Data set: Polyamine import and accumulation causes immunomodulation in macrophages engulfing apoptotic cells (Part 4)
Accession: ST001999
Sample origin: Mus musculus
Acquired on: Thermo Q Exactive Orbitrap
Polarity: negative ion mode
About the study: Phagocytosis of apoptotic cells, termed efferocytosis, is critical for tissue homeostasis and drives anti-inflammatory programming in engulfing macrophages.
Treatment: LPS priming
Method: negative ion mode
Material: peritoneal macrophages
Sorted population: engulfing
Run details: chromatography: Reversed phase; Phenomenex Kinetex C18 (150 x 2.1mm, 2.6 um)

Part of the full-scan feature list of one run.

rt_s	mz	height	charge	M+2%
110	224.121	2.3e4	-	-
110	327.093	2.3e4	-	-
110	216.088	2.1e4	-	-
110	102.029	1.8e4	-	-
110	151.039	1.2e5	-	-
110	144.065	1.0e5	-	-
110	256.191	7.8e4	-	-
110	239.087	4.3e4	-	-
110	221.132	3.6e4	-	-
110	194.097	3.6e4	-	-
110	92.032	3.2e4	-	-
110	162.099	3.0e4	-	-
110	242.073	1.7e4	-	-
110	103.017	1.7e4	-	-
110	147.055	1.5e4	-	-
110	214.073	1.4e4	-	-
110	142.086	1.2e4	-	-
111	309.153	9.0e4	-	-
111	130.050	7.9e4	-	-
111	164.045	7.2e4	-	-
111	141.029	5.2e4	-	-
111	313.114	4.1e4	-	-
111	194.905	3.7e4	-	-
111	94.028	3.4e4	-	-
111	283.264	2.5e4	-	-
111	277.184	2.4e4	-	-
111	171.957	2.0e4	-	-
111	132.922	1.9e4	-	-
111	144.029	1.8e4	-	-
111	174.066	1.8e4	-	-
111	253.144	1.8e4	-	-
111	156.040	1.7e4	-	-
111	176.045	1.5e4	-	-
111	619.288	1.6e5	-	-
111	91.002	8.2e4	-	-
111	225.061	7.9e4	-	-
111	111.055	7.2e4	-	-
111	157.061	7.0e4	-	-
111	137.023	3.7e4	-	-
111	307.158	3.7e4	-	-
111	136.006	3.4e4	-	-
111	144.040	3.3e4	-	-
111	130.930	1.6e4	-	-
111	147.030	1.5e4	-	-
112	252.103	1.4e5	-	-
112	365.140	5.8e4	-	-
112	159.083	4.8e4	-	-
112	254.176	2.6e4	-	-
112	137.071	2.5e4	-	-
112	295.085	1.7e4	-	-
112	149.034	1.6e4	-	-
112	566.346	1.5e4	-	-
112	96.008	1.6e5	-	-
112	144.044	1.3e5	-	-
112	359.065	9.1e4	1	-
112	215.165	7.6e4	-	-
112	115.919	6.2e4	-	-
112	127.013	5.1e4	-	-
112	223.028	3.4e4	-	-
112	218.006	2.4e4	-	-
112	194.973	2.2e4	-	-
112	180.077	1.9e4	-	-
112	90.018	1.8e4	-	-
112	228.993	1.7e4	-	-
112	171.040	1.6e4	-	-
112	100.002	1.5e5	-	-
112	237.098	1.2e5	-	-
112	323.168	8.9e4	1	-
112	139.014	2.6e4	-	-
112	155.070	2.5e4	-	-
112	203.990	1.8e4	-	-
112	321.174	1.6e4	-	-
113	92.973	1.1e5	-	-
113	236.105	1.1e5	-	-
113	105.018	4.9e4	-	-
113	79.955	2.3e4	-	-
113	134.023	1.6e4	-	-
113	379.156	1.5e5	-	-
113	233.066	1.3e5	-	-
113	118.925	1.2e5	-	-
113	279.163	9.3e4	-	-
113	125.899	9.2e4	-	-
113	123.007	8.5e4	-	-
113	621.304	6.3e4	-	-
113	187.060	5.8e4	-	-
113	369.155	5.5e4	-	-
113	158.938	5.4e4	-	-
113	93.033	5.1e4	-	-
113	201.040	4.9e4	-	-
113	99.007	4.5e4	-	-
113	355.139	4.5e4	-	-
113	253.093	4.3e4	-	-
113	94.970	4.3e4	-	-
113	112.003	3.7e4	-	-
113	139.002	3.5e4	-	-
113	185.045	3.3e4	-	-
113	84.021	3.2e4	-	-
113	132.044	3.1e4	-	-
113	97.028	3.0e4	-	-
113	172.993	2.4e4	-	-
